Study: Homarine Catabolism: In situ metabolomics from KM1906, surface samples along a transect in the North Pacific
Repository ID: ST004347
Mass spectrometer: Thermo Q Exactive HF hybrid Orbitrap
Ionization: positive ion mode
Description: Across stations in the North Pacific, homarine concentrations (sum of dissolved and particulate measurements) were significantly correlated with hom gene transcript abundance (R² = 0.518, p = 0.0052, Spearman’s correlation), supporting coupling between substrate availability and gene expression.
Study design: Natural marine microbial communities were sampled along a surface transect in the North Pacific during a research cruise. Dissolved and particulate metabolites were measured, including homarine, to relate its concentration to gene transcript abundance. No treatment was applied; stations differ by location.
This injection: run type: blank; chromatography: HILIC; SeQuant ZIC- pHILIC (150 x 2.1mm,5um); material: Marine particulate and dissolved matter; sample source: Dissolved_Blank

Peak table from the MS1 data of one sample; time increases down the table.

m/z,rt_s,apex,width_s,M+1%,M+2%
582.839,928,3.5e4,82,-,-
96.053,928,1.9e4,29,-,-
547.916,928,1.8e4,71,-,-
426.884,928,1.8e4,118,-,-
596.879,929,4.2e4,50,-,-
169.086,929,1.7e4,139,-,-
338.870,929,1.5e4,39,-,-
451.928,929,1.5e4,61,-,-
156.077,929,1.5e4,25,-,-
469.939,930,7.5e4,179,-,-
504.862,930,3.4e4,46,-,-
501.889,930,2.0e4,24,-,-
250.051,931,2.3e4,56,-,-
678.827,932,1.7e4,59,-,-
591.923,933,2.8e4,36,-,-
366.917,933,2.3e4,98,-,-
100.040,933,1.6e4,45,-,-
458.914,933,1.6e4,27,-,-
121.101,933,1.6e4,54,-,-
436.343,933,1.5e4,10,-,-
313.984,934,4.5e4,118,-,-
518.902,934,4.2e4,113,-,-
216.160,934,1.7e4,46,-,-
124.041,934,1.4e4,6,-,-
170.154,935,1.5e4,124,-,-
470.938,936,2.6e4,52,-,-
471.936,936,1.7e4,14,-,-
140.107,936,1.5e4,29,-,-
379.903,936,1.4e4,40,-,-
106.972,937,1.7e4,36,-,-
660.816,937,1.5e4,41,-,-
133.101,937,1.4e4,12,-,-
109.076,938,1.9e4,208,-,-
153.127,938,1.4e4,17,-,-
124.041,939,1.9e4,6,-,-
595.882,939,1.8e4,53,-,-
404.859,939,1.5e4,23,-,-
158.118,939,1.5e4,20,-,-
150.128,939,1.5e4,11,-,-
315.301,939,1.4e4,15,-,-
494.938,940,1.7e4,29,-,-
195.088,941,1.9e4,139,-,-
512.949,941,1.5e4,24,-,-
397.916,942,5.3e4,179,-,-
573.913,942,2.5e4,71,-,-
356.280,942,1.8e4,59,-,-
136.076,942,1.7e4,113,-,-
383.877,942,1.7e4,114,-,-
97.051,942,1.4e4,8,-,-
578.868,943,4.2e4,109,-,-
476.891,943,2.1e4,72,-,-
583.839,943,1.9e4,8,-,-
150.092,943,1.5e4,33,-,-
202.180,943,1.4e4,49,-,-
195.122,944,2.0e4,53,-,-
441.904,944,1.6e4,10,-,-
700.853,946,1.6e4,25,-,-
471.936,946,1.5e4,21,-,-
124.041,947,1.7e4,21,-,-
435.951,949,3.0e4,88,-,-
175.054,949,2.1e4,142,-,-
73.077,949,1.9e4,51,-,-
104.107,950,1.8e4,78,-,-
139.112,951,2.1e4,121,-,-
154.086,953,1.4e4,5,-,-
513.946,954,2.6e4,82,-,-
577.871,954,2.5e4,30,-,-
111.117,954,1.7e4,221,-,-
604.865,954,1.5e4,51,-,-
393.958,955,2.7e4,87,-,-
499.894,955,2.3e4,62,-,-
604.821,955,1.4e4,26,-,-
495.935,957,3.2e4,50,-,-
133.097,957,2.8e4,58,-,-
364.867,958,1.6e4,19,-,-
622.876,958,1.5e4,13,-,-
229.199,960,1.5e4,21,-,-
124.042,960,1.4e4,17,-,-
353.056,961,1.7e4,11,-,-
135.067,961,1.5e4,28,-,-
241.059,964,1.7e4,92,-,-
520.355,965,1.4e4,8,-,-
77.039,968,3.5e4,46,-,-
169.086,968,1.7e4,25,-,-
123.081,968,1.5e4,34,-,-
102.034,969,1.5e4,11,-,-
704.824,970,1.7e4,83,-,-
417.957,971,1.8e4,64,-,-
674.856,971,1.6e4,47,-,-
443.899,972,1.8e4,123,-,-
124.041,972,1.7e4,12,-,-
500.890,973,4.5e4,128,-,-
358.202,973,1.4e4,13,-,-
444.895,974,2.6e4,108,-,-
526.887,974,1.7e4,10,-,-
243.937,975,1.6e4,50,-,-
494.938,975,1.4e4,31,-,-
392.960,976,4.9e4,155,-,-
244.933,976,4.3e4,172,-,-
440.906,976,2.8e4,92,-,-
651.890,976,1.5e4,49,-,-
90.055,976,1.4e4,10,-,-
159.149,978,1.7e4,57,-,-
656.845,979,2.2e4,30,-,-
579.867,979,1.8e4,107,-,-
106.972,979,1.8e4,17,-,-
216.159,979,1.6e4,66,-,-
116.082,979,1.4e4,17,-,-
141.114,980,3.9e4,113,-,-
314.147,982,1.7e4,103,-,-
471.936,982,1.5e4,28,-,-
522.873,983,3.2e4,165,-,-
162.907,984,2.3e4,48,-,-
215.164,984,1.6e4,67,-,-
119.040,984,1.5e4,42,-,-
241.003,984,1.5e4,67,-,-
86.097,986,2.4e4,26,-,-
96.056,987,5.6e4,14,-,-
85.051,987,4.7e4,13,-,-
120.056,987,4.2e4,21,-,-
137.057,987,2.9e4,11,-,-
107.061,987,2.7e4,11,-,-
144.081,987,2.2e4,35,-,-
97.051,987,2.2e4,23,-,-
106.066,987,2.1e4,22,-,-
84.058,987,1.8e4,75,-,-
120.081,987,1.6e4,7,-,-
135.067,987,1.5e4,41,-,-
140.107,987,1.5e4,65,-,-
88.113,988,5.3e4,336,-,-
384.403,988,2.1e4,32,-,-
178.123,988,1.9e4,18,-,-
358.201,988,1.8e4,27,-,-
519.901,988,1.6e4,77,-,-
277.098,988,1.6e4,7,-,-
289.249,988,1.4e4,10,-,-
581.842,988,1.4e4,20,-,-
547.916,989,1.8e4,44,-,-
137.096,989,1.5e4,8,-,-
213.160,990,2.3e4,100,-,-
70.041,990,1.9e4,24,-,-
84.045,990,1.4e4,23,-,-
198.149,991,2.0e4,108,-,-
69.045,992,3.5e4,16,-,-
101.080,992,1.8e4,54,-,-
227.299,992,1.7e4,70,-,-
128.082,992,1.6e4,16,-,-
520.356,992,1.4e4,14,-,-
357.973,993,2.9e4,124,-,-
317.943,993,1.9e4,42,-,-
108.045,993,1.7e4,29,-,-
379.902,993,1.6e4,33,-,-
153.128,993,1.5e4,28,-,-
678.827,993,1.4e4,88,-,-
157.122,994,2.0e4,200,-,-
184.889,994,2.0e4,40,-,-
335.978,994,1.7e4,14,-,-
109.076,994,1.4e4,19,-,-
99.075,995,1.5e4,7,-,-
174.113,995,1.8e4,117,-,-
320.969,996,2.0e4,60,-,-
289.249,996,1.4e4,23,-,-
189.114,997,1.5e4,48,-,-
398.913,998,3.4e4,82,-,-
420.332,998,2.2e4,177,-,-
166.050,998,1.8e4,69,-,-
139.050,998,1.6e4,15,-,-
399.891,999,6.4e4,186,-,-
395.920,999,5.4e4,167,-,-
473.897,999,3.0e4,19,-,-
517.905,999,2.3e4,41,-,-
323.910,999,2.3e4,66,-,-
261.121,999,2.2e4,63,-,-
480.860,999,1.9e4,18,-,-
87.092,1000,7.1e4,119,-,-
390.964,1000,5.1e4,140,-,-
340.348,1000,1.8e4,41,-,-
130.061,1000,1.7e4,74,-,-
228.105,1000,1.6e4,25,-,-
133.101,1000,1.4e4,26,-,-
261.144,1001,1.7e4,23,-,-
208.191,1001,1.6e4,12,-,-
356.279,1001,1.4e4,12,-,-
147.080,1001,1.4e4,13,-,-
210.197,1002,1.6e4,143,-,-
172.097,1002,1.5e4,70,-,-
173.081,1002,1.5e4,38,-,-
75.094,1003,1.8e4,107,-,-
129.091,1004,1.9e4,143,-,-
101.035,1005,2.0e4,116,-,-
604.822,1005,1.5e4,34,-,-
108.045,1005,1.4e4,12,-,-
340.268,1006,2.0e4,142,-,-
599.853,1006,1.5e4,34,-,-
421.873,1007,1.7e4,95,-,-
383.877,1008,1.7e4,67,-,-
271.275,1008,1.5e4,12,-,-
127.112,1009,1.9e4,87,-,-
364.867,1009,1.6e4,14,-,-
503.865,1009,1.5e4,56,-,-
266.915,1010,2.1e4,155,-,-
170.118,1010,1.5e4,42,-,-
158.097,1010,1.4e4,23,-,-
704.825,1012,1.5e4,26,-,-
335.978,1014,1.8e4,33,-,-
209.154,1016,1.6e4,70,-,-
243.937,1016,1.5e4,11,-,-
67.042,1017,1.8e4,74,-,-
379.902,1017,1.7e4,33,-,-
595.882,1020,2.0e4,51,-,-
423.869,1020,1.6e4,46,-,-
600.850,1022,2.8e4,159,-,-
416.862,1022,2.1e4,46,-,-
521.876,1022,1.9e4,41,-,-
81.071,1022,1.9e4,14,-,-
344.892,1023,2.6e4,69,-,-
604.821,1023,2.0e4,41,-,-
184.889,1023,1.4e4,12,-,-
384.403,1024,1.7e4,20,-,-
468.942,1025,2.7e4,18,-,-
362.929,1025,2.7e4,176,-,-
660.816,1025,1.5e4,68,-,-
108.045,1027,1.4e4,11,-,-
318.939,1027,5.0e4,166,-,-
227.297,1027,1.4e4,33,-,-
166.050,1028,1.5e4,16,-,-
209.154,1028,1.4e4,20,-,-
151.097,1029,1.7e4,90,-,-
195.122,1029,1.6e4,81,-,-
197.017,1029,1.4e4,6,-,-
124.041,1030,2.1e4,60,-,-
82.053,1031,1.4e4,20,-,-
208.155,1032,1.6e4,10,-,-
321.914,1033,3.1e4,109,-,-
404.859,1034,1.9e4,103,-,-
597.877,1034,1.5e4,18,-,-
418.896,1034,1.4e4,33,-,-
477.869,1035,1.6e4,14,-,-
338.870,1036,1.7e4,49,-,-
583.838,1036,1.5e4,9,-,-
202.180,1036,1.4e4,7,-,-
142.948,1037,5.3e4,74,-,-
208.935,1037,2.4e4,47,-,-
208.127,1037,1.4e4,10,-,-
268.893,1038,2.6e4,50,-,-
580.862,1038,1.4e4,8,-,-
274.894,1038,1.4e4,34,-,-
280.900,1039,1.6e4,39,-,-
581.842,1039,1.5e4,26,-,-
277.098,1039,1.5e4,43,-,-
452.881,1040,1.9e4,53,-,-
422.870,1041,5.4e4,75,-,-
506.853,1041,1.5e4,35,-,-
378.863,1041,1.4e4,7,-,-
164.930,1042,3.6e4,37,-,-
375.938,1042,1.8e4,57,-,-
401.887,1043,6.1e4,186,-,-
106.972,1043,1.8e4,44,-,-
317.943,1043,1.6e4,25,-,-
300.885,1044,3.2e4,52,-,-
381.881,1044,2.0e4,40,-,-
517.905,1044,1.9e4,20,-,-
340.349,1044,1.6e4,32,-,-
120.973,1045,2.2e4,56,-,-
203.956,1045,5.2e4,66,-,-
274.910,1045,1.7e4,26,-,-
294.973,1045,1.5e4,45,-,-
176.962,1045,1.4e4,8,-,-
249.185,1046,1.6e4,136,-,-
460.855,1046,1.5e4,8,-,-
304.900,1047,3.8e4,184,-,-
136.950,1048,3.5e4,61,-,-
502.882,1048,2.2e4,67,-,-
243.937,1048,1.5e4,38,-,-
595.882,1048,1.4e4,17,-,-
234.918,1049,5.8e4,44,-,-
240.918,1049,2.8e4,52,-,-
186.944,1049,2.2e4,53,-,-
168.946,1050,6.6e4,61,-,-
107.967,1050,1.4e4,14,-,-
140.959,1052,3.3e4,83,-,-
186.953,1052,2.2e4,49,-,-
100.051,1052,1.5e4,30,-,-
189.114,1053,1.4e4,28,-,-
379.902,1053,1.4e4,7,-,-
144.081,1054,1.5e4,53,-,-
153.077,1055,1.9e4,72,-,-
335.978,1055,1.8e4,26,-,-
129.957,1055,1.6e4,32,-,-
123.081,1055,1.5e4,9,-,-
384.403,1055,1.5e4,44,-,-
220.925,1056,3.6e4,56,-,-
242.907,1057,1.7e4,39,-,-
124.041,1057,1.5e4,23,-,-
214.984,1057,1.4e4,28,-,-
275.928,1058,1.7e4,45,-,-
215.164,1059,1.5e4,34,-,-
136.076,1061,1.9e4,65,-,-
374.904,1061,1.6e4,39,-,-
70.041,1061,1.5e4,21,-,-
480.818,1062,2.5e4,29,-,-
484.833,1062,1.5e4,12,-,-
101.035,1063,1.8e4,107,-,-
425.856,1064,1.6e4,7,-,-
300.844,1065,7.6e4,21,-,-
384.830,1065,3.3e4,21,-,-
178.123,1065,2.2e4,20,-,-
140.107,1065,1.4e4,24,-,-
66.035,1065,1.4e4,17,-,-
341.862,1066,4.2e4,19,-,-
520.356,1066,2.6e4,21,-,-
159.022,1066,1.5e4,14,-,-
490.894,1066,1.5e4,17,-,-
535.781,1067,2.6e4,14,-,-
579.781,1067,2.0e4,8,-,-
86.097,1067,1.5e4,37,-,-
75.094,1067,1.4e4,20,-,-
278.862,1068,6.5e4,17,-,-
592.836,1068,4.4e4,9,-,-
298.959,1068,3.7e4,13,-,-
77.039,1068,3.6e4,62,-,-
788.811,1068,3.2e4,9,-,-
352.937,1068,2.7e4,18,-,-
521.819,1068,2.6e4,11,-,-
562.720,1068,2.2e4,13,-,-
302.991,1068,1.9e4,15,-,-
198.001,1068,1.5e4,8,-,-
793.766,1069,6.7e4,7,-,-
754.758,1069,5.6e4,8,-,-
771.784,1069,4.6e4,7,-,-
803.677,1069,3.5e4,13,-,-
89.035,1069,3.2e4,218,-,-
569.827,1069,3.1e4,12,-,-
322.826,1069,2.8e4,22,-,-
581.761,1069,2.4e4,13,-,-
808.633,1069,2.4e4,9,-,-
366.911,1069,2.3e4,21,-,-
84.058,1069,1.9e4,29,-,-
400.900,1069,1.8e4,19,-,-
84.045,1069,1.6e4,21,-,-
531.885,1069,1.6e4,7,-,-
241.059,1069,1.4e4,21,-,-
276.964,1069,1.4e4,9,-,-
568.734,1070,5.6e4,17,-,-
597.792,1070,4.0e4,14,-,-
602.747,1070,3.8e4,15,50,-
516.864,1070,3.3e4,10,-,-
357.892,1070,2.9e4,16,-,-
576.805,1070,2.4e4,9,-,-
439.884,1070,2.2e4,18,-,-
619.773,1070,1.9e4,12,-,-
241.003,1070,1.7e4,37,-,-
111.040,1070,1.5e4,10,-,-
211.170,1070,1.5e4,15,-,-
591.809,1070,1.4e4,11,-,-
285.964,1071,7.5e4,18,-,-
798.721,1071,5.7e4,10,-,-
382.889,1071,5.6e4,20,-,-
542.890,1071,4.9e4,9,-,-
547.845,1071,4.0e4,13,-,-
344.929,1071,3.2e4,14,-,-
258.930,1071,3.0e4,15,-,-
517.862,1071,2.7e4,18,-,-
403.874,1071,2.4e4,11,-,-
786.650,1071,2.2e4,10,-,-
574.826,1071,2.1e4,8,-,-
540.741,1071,2.1e4,11,-,-
82.053,1071,1.8e4,9,-,-
229.199,1071,1.6e4,106,-,-
209.154,1071,1.5e4,46,-,-
557.761,1071,1.5e4,12,-,-
195.088,1071,1.4e4,61,-,-
781.696,1072,4.5e4,12,-,-
93.041,1072,1.8e4,102,-,-
166.050,1072,1.7e4,59,-,-
232.114,1072,1.6e4,42,-,-
142.086,1072,1.6e4,16,-,-
216.160,1072,1.6e4,60,-,-
97.051,1072,1.5e4,29,-,-
359.873,1072,1.5e4,20,-,-
381.854,1073,2.5e4,17,-,-
759.713,1073,2.3e4,8,-,-
495.849,1073,2.0e4,13,-,-
124.041,1073,1.9e4,27,-,-
227.301,1073,1.8e4,49,-,-
123.081,1073,1.7e4,14,-,-
127.112,1073,1.4e4,21,-,-
319.880,1074,4.6e4,16,-,-
264.893,1074,4.1e4,17,-,-
363.844,1074,3.0e4,22,-,-
624.728,1074,2.7e4,15,-,-
303.904,1074,2.1e4,34,-,-
130.065,1074,1.9e4,97,-,-
365.952,1074,1.6e4,15,-,-
562.810,1075,2.7e4,22,48,-
286.874,1075,2.5e4,19,-,-
337.890,1075,2.5e4,15,-,-
423.915,1075,2.2e4,17,-,-
117.103,1075,2.1e4,271,-,-
662.769,1075,1.9e4,24,-,-
